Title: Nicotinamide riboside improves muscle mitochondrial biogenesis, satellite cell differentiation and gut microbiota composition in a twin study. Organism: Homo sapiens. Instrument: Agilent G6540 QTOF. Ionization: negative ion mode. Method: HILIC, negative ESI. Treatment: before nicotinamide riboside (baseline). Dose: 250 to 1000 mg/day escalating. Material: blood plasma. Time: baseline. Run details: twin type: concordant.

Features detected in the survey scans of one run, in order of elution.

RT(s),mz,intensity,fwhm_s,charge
689,631.007,1.0e3,11,-
689,569.005,9.7e2,9,-
689,260.996,9.1e2,15,-
689,849.004,8.9e2,28,-
690,504.999,1.1e3,16,-
690,717.002,1.0e3,15,-
690,651.007,9.8e2,6,-
690,334.990,9.0e2,7,-
690,937.012,8.4e2,18,-
690,739.006,8.1e2,20,-
690,352.994,8.0e2,7,-
691,637.001,1.2e3,42,-
691,360.992,1.1e3,24,-
691,708.997,9.0e2,5,-
691,697.007,8.8e2,7,-
691,330.992,8.5e2,6,-
691,682.999,8.5e2,12,-
691,274.990,7.9e2,9,-
691,289.005,7.5e2,4,-
691,601.001,1.0e3,6,-
691,518.999,1.0e3,23,-
691,444.994,9.8e2,9,-
691,811.006,9.8e2,29,-
691,547.002,9.4e2,2,-
691,700.993,8.4e2,6,-
691,873.005,8.4e2,25,-
692,591.004,1.2e3,6,-
692,348.994,1.1e3,34,-
692,632.998,1.1e3,43,-
692,751.000,1.1e3,10,-
692,455.003,1.0e3,4,-
692,424.999,9.6e2,5,-
692,725.002,1.2e3,38,-
692,508.995,1.1e3,23,-
692,526.997,1.1e3,26,-
692,791.002,1.0e3,15,-
692,841.006,8.3e2,45,-
692,853.008,8.2e2,17,-
693,598.997,1.1e3,37,-
693,681.002,1.1e3,47,-
693,341.001,1.0e3,8,-
693,298.996,1.0e3,26,-
693,903.010,8.8e2,8,-
693,328.991,8.4e2,4,-
693,899.005,8.2e2,37,-
693,492.989,7.9e2,5,-
694,845.000,1.0e3,60,-
694,278.990,1.0e3,13,-
694,437.001,9.8e2,4,-
694,596.994,9.6e2,4,-
694,773.004,9.6e2,21,-
694,817.005,8.6e2,7,-
694,629.001,1.1e3,48,-
694,699.002,9.5e2,87,-
694,855.003,8.1e2,28,-
694,709.003,7.7e2,6,-
695,653.000,1.1e3,31,-
695,803.008,8.3e2,18,-
695,885.007,7.4e2,20,-
696,468.995,1.1e3,9,-
696,542.999,1.0e3,17,-
696,307.001,1.0e3,4,-
696,729.001,9.1e2,6,-
696,224.997,8.9e2,7,-
696,935.006,8.2e2,42,-
696,310.996,7.4e2,12,-
696,602.993,1.1e3,11,-
696,646.996,1.1e3,10,-
696,711.004,1.1e3,59,-
696,685.002,9.9e2,60,-
696,442.996,9.6e2,6,-
696,286.991,9.1e2,5,-
696,771.008,8.6e2,13,-
696,716.999,7.6e2,4,-
697,564.998,1.1e3,20,-
697,334.991,1.1e3,25,-
697,424.993,1.0e3,5,-
697,763.005,9.3e2,20,-
697,552.991,8.9e2,7,-
697,961.013,8.1e2,10,-
697,1005.006,8.1e2,26,-
697,1035.010,8.0e2,12,-
697,902.997,7.6e2,6,-
697,694.996,9.9e2,9,-
697,743.003,9.7e2,29,-
697,272.996,9.4e2,12,-
697,803.002,9.0e2,25,-
697,789.004,9.0e2,24,-
698,510.999,1.1e3,37,-
698,473.002,1.0e3,8,-
698,412.998,1.0e3,13,-
698,745.011,9.5e2,7,-
698,729.007,9.5e2,37,-
698,689.002,9.2e2,42,-
698,717.008,8.5e2,4,1
698,799.003,8.5e2,65,-
698,352.990,8.0e2,6,-
698,1011.007,7.7e2,23,-
698,923.011,7.7e2,21,-
699,312.991,9.3e2,50,-
699,759.004,9.1e2,10,-
699,525.002,1.1e3,6,-
699,649.002,1.1e3,26,-
699,779.003,1.0e3,13,-
699,462.990,9.3e2,5,-
699,410.989,9.3e2,6,-
699,765.003,9.1e2,24,-
699,1025.012,8.7e2,13,-
700,384.999,1.1e3,7,-
700,643.007,1.0e3,13,-
700,247.000,9.6e2,13,-
700,291.002,8.3e2,4,-
700,246.984,7.5e2,4,-
700,979.009,7.4e2,29,-
700,680.996,9.6e2,14,-
700,670.999,9.4e2,9,-
700,284.996,9.1e2,12,-
700,304.993,8.0e2,5,-
701,552.997,1.0e3,10,-
701,683.001,1.0e3,7,-
701,664.997,9.5e2,8,-
701,813.004,8.6e2,30,-
701,809.003,8.5e2,39,-
701,943.016,8.2e2,19,-
701,328.996,8.1e2,4,-
701,765.009,7.9e2,3,-
701,386.990,7.4e2,7,-
702,551.002,1.0e3,8,-
702,707.004,9.3e2,50,-
702,927.010,8.5e2,31,-
702,909.001,9.6e2,7,-
702,867.009,9.4e2,28,-
702,721.000,9.3e2,18,-
702,262.995,8.5e2,6,-
702,281.001,7.5e2,12,-
703,488.993,1.1e3,15,-
703,751.009,1.1e3,21,-
703,666.999,1.1e3,21,-
703,338.997,1.0e3,7,-
703,627.005,1.0e3,6,-
703,538.992,9.9e2,10,-
703,749.005,8.9e2,11,-
703,817.008,1.0e3,15,-
703,673.001,9.8e2,39,-
703,805.006,9.8e2,58,-
703,810.997,8.3e2,10,-
703,942.999,7.9e2,16,-
704,567.004,1.0e3,9,-
704,941.009,1.0e3,26,-
704,767.005,1.0e3,53,-
704,182.991,9.6e2,5,-
704,684.991,9.2e2,9,-
704,278.992,8.8e2,8,-
704,113.989,8.5e2,36,-
704,815.008,8.0e2,68,-
705,542.996,1.1e3,13,-
705,558.998,1.0e3,19,-
705,865.006,1.2e3,20,-
705,570.999,1.1e3,56,-
705,531.004,1.1e3,7,-
705,657.005,9.9e2,12,-
705,697.007,9.9e2,7,-
705,775.001,9.8e2,23,-
705,717.001,9.3e2,9,-
705,688.991,8.8e2,6,-
705,859.008,8.2e2,43,-
705,939.006,7.8e2,34,-
706,554.999,1.1e3,60,-
706,757.005,1.0e3,72,-
706,777.006,9.7e2,11,-
707,637.002,1.1e3,25,-
707,613.008,1.1e3,4,-
707,831.006,9.0e2,23,-
707,272.998,7.6e2,4,-
707,562.998,1.1e3,17,-
707,346.997,1.0e3,4,-
707,320.997,9.1e2,16,-
707,807.008,9.0e2,8,-
707,843.004,8.6e2,35,-
708,404.994,1.2e3,10,-
708,442.993,1.1e3,41,-
708,590.997,1.1e3,42,-
708,398.997,1.1e3,31,-
708,486.994,1.0e3,12,-
708,671.002,9.7e2,12,-
708,340.994,9.2e2,4,-
708,797.001,7.9e2,16,-
708,354.994,1.1e3,31,-
708,443.000,9.7e2,9,-
708,286.975,8.8e2,5,-
708,330.997,7.9e2,7,-
709,614.998,1.1e3,64,-
709,644.994,1.0e3,21,-
709,731.003,1.0e3,84,-
709,945.010,8.3e2,20,-
710,602.998,1.1e3,12,-
710,733.006,1.0e3,10,-
710,787.005,1.0e3,31,-
710,901.004,7.8e2,13,-
710,855.008,7.4e2,6,-
710,640.997,1.1e3,33,-
710,696.998,9.6e2,11,-
710,593.004,9.0e2,7,-
710,701.008,8.5e2,6,-
710,280.990,8.1e2,2,-
711,681.003,1.0e3,26,-
711,873.006,9.1e2,18,-
711,322.995,1.1e3,23,-
711,625.003,1.0e3,34,-
711,278.989,7.9e2,6,-
711,911.005,7.8e2,60,-
711,913.006,7.4e2,24,-
712,701.000,1.1e3,19,-
712,909.015,7.9e2,10,-
713,236.981,1.1e3,47,-
713,754.998,1.0e3,14,-
713,642.999,9.7e2,9,-
713,679.003,1.1e3,34,-
713,559.001,1.1e3,6,-
713,651.001,1.0e3,13,-
713,849.008,1.0e3,13,-
713,399.001,8.7e2,6,-
713,921.018,7.5e2,7,-
714,665.000,1.1e3,23,-
714,498.993,9.9e2,5,-
714,316.994,8.1e2,13,-
714,230.988,1.1e3,28,-
714,558.996,1.0e3,18,-
714,320.998,1.0e3,4,-
714,240.991,9.4e2,22,-
714,362.993,8.9e2,10,-
714,887.004,8.4e2,16,-
714,304.997,8.2e2,4,-
714,867.001,8.1e2,12,-
715,576.996,1.0e3,27,-
715,883.006,9.3e2,35,-
715,789.001,8.7e2,10,-
716,446.995,1.2e3,25,-
716,781.005,1.1e3,23,-
716,364.993,1.1e3,12,-
716,560.999,1.1e3,28,-
716,580.993,8.4e2,3,-
716,881.008,8.3e2,33,-
716,461.000,7.9e2,4,-
716,915.005,7.6e2,24,-
716,488.999,1.1e3,15,-
716,801.005,9.2e2,31,-
716,192.991,8.3e2,13,-
716,848.995,7.8e2,6,-
717,400.996,1.1e3,8,-
717,607.001,1.0e3,39,-
717,474.992,9.6e2,7,-
717,847.009,9.0e2,11,-
717,865.010,8.3e2,11,-
718,259.001,1.2e3,22,-
718,588.993,9.9e2,6,-
718,737.003,9.9e2,26,-
718,634.996,9.8e2,4,-
718,1035.007,8.0e2,19,-
718,1023.015,7.4e2,6,-
718,717.002,1.1e3,21,-
718,554.996,1.1e3,10,-
718,462.999,1.0e3,10,-
718,302.989,9.6e2,31,-
718,624.992,9.0e2,7,-
718,825.012,8.5e2,10,-
719,536.996,1.1e3,5,-
719,430.995,1.1e3,7,-
719,628.999,1.1e3,51,-
719,274.994,1.0e3,55,-
719,567.003,1.0e3,4,-
719,569.002,9.6e2,13,-
719,657.007,8.9e2,4,-
719,753.003,8.9e2,53,-
719,821.002,7.9e2,13,-
719,869.000,1.0e3,5,-
719,609.001,9.8e2,23,-
719,519.003,9.5e2,5,-
719,839.006,9.2e2,23,-
719,402.999,8.6e2,3,-
719,931.008,7.5e2,9,-
720,623.000,1.2e3,15,-
720,859.007,1.1e3,21,-
720,466.998,1.1e3,7,-
720,763.004,1.0e3,24,-
720,783.006,8.8e2,31,-
720,291.000,8.2e2,12,-
720,292.989,8.2e2,12,-
720,1065.016,8.0e2,5,-
721,745.002,1.0e3,39,-
721,740.996,1.0e3,23,-
721,759.011,1.0e3,25,-
721,362.995,9.7e2,19,-
721,693.007,9.2e2,12,-
721,672.997,8.8e2,4,-
721,965.006,8.2e2,21,-
721,782.999,8.2e2,5,-
721,855.004,8.1e2,9,-
721,283.001,7.9e2,11,-
721,939.001,7.7e2,3,-
721,837.007,7.6e2,20,-
721,577.002,1.1e3,12,-
721,478.993,1.1e3,17,-
721,603.004,1.0e3,6,-
721,590.998,1.0e3,20,-
721,581.004,1.0e3,4,-
721,724.998,9.7e2,10,-
721,771.003,9.2e2,32,-
721,689.002,9.1e2,17,-
721,286.987,8.4e2,7,-
722,322.995,1.1e3,18,-
722,444.993,1.1e3,25,-
722,316.988,1.1e3,19,-
722,320.999,1.0e3,10,-
722,714.998,9.4e2,3,-
722,789.005,8.9e2,20,-
722,330.997,8.8e2,8,-
722,971.013,7.5e2,18,-
722,851.002,7.4e2,5,-
722,460.995,1.1e3,18,-
722,414.994,1.1e3,17,-
722,751.008,9.0e2,9,-
722,921.007,8.0e2,25,-
723,481.001,1.0e3,6,-
723,636.995,1.0e3,6,-
723,779.004,9.5e2,24,-
723,877.001,9.3e2,14,-
723,803.010,9.0e2,10,-
723,827.014,7.8e2,12,-
724,769.003,1.1e3,81,-
724,380.995,9.3e2,12,-
724,786.996,8.7e2,10,-
724,903.010,8.4e2,25,-
724,256.986,1.1e3,4,-
724,595.005,1.1e3,4,-
725,222.999,9.4e2,3,-
725,721.004,9.0e2,29,-
725,823.008,8.4e2,13,-
725,853.007,8.3e2,28,-
725,977.011,7.8e2,15,-
725,965.013,7.6e2,17,-
725,913.002,7.4e2,7,-
725,434.996,1.1e3,9,-
725,462.994,1.1e3,14,-
725,1033.992,1.0e3,62,-
725,739.003,9.7e2,18,-
725,711.005,9.6e2,35,-
725,286.994,9.4e2,9,-
725,791.002,9.3e2,21,-
725,557.005,9.1e2,6,-
725,1021.022,8.2e2,9,-
726,580.997,1.1e3,16,-
726,843.004,1.0e3,18,-
726,620.997,1.0e3,10,-
727,687.001,1.2e3,37,-
727,430.999,1.2e3,5,-
727,663.000,1.1e3,20,-
727,364.992,1.0e3,15,-
727,563.002,9.7e2,3,-
727,119.036,8.9e2,11,-
727,667.005,8.4e2,10,-
727,696.995,1.1e3,7,-
727,302.991,1.1e3,5,-
727,747.004,9.8e2,54,-
727,272.997,8.3e2,15,-
728,396.990,1.1e3,7,-
728,423.002,1.1e3,15,-
728,693.000,8.9e2,13,-
728,254.989,7.9e2,18,-
729,298.995,1.1e3,13,-
729,612.999,1.1e3,31,-
729,766.996,9.4e2,9,-
729,278.989,9.2e2,15,-
729,875.012,8.1e2,13,-
729,240.989,8.0e2,7,-
729,360.994,1.1e3,26,-
729,570.999,1.1e3,6,-
729,230.988,1.1e3,8,-
729,845.006,1.0e3,10,1
729,286.975,8.0e2,6,-
729,320.994,7.6e2,6,-
730,568.997,1.1e3,15,-
730,578.994,9.0e2,6,-
730,342.994,8.8e2,7,-
730,975.010,8.5e2,21,-
730,796.996,8.3e2,10,-
730,330.993,8.0e2,9,-
730,795.010,7.5e2,5,-
730,502.996,1.2e3,50,-
730,659.003,1.0e3,31,-
730,176.999,9.3e2,9,-
730,897.000,7.9e2,2,-
731,562.996,9.9e2,7,-
732,687.002,1.0e3,6,-
732,380.996,1.0e3,17,-
732,743.002,9.6e2,40,-
732,993.009,8.7e2,53,-
732,871.008,8.0e2,23,-
732,230.990,7.6e2,6,-
732,453.000,1.1e3,7,-
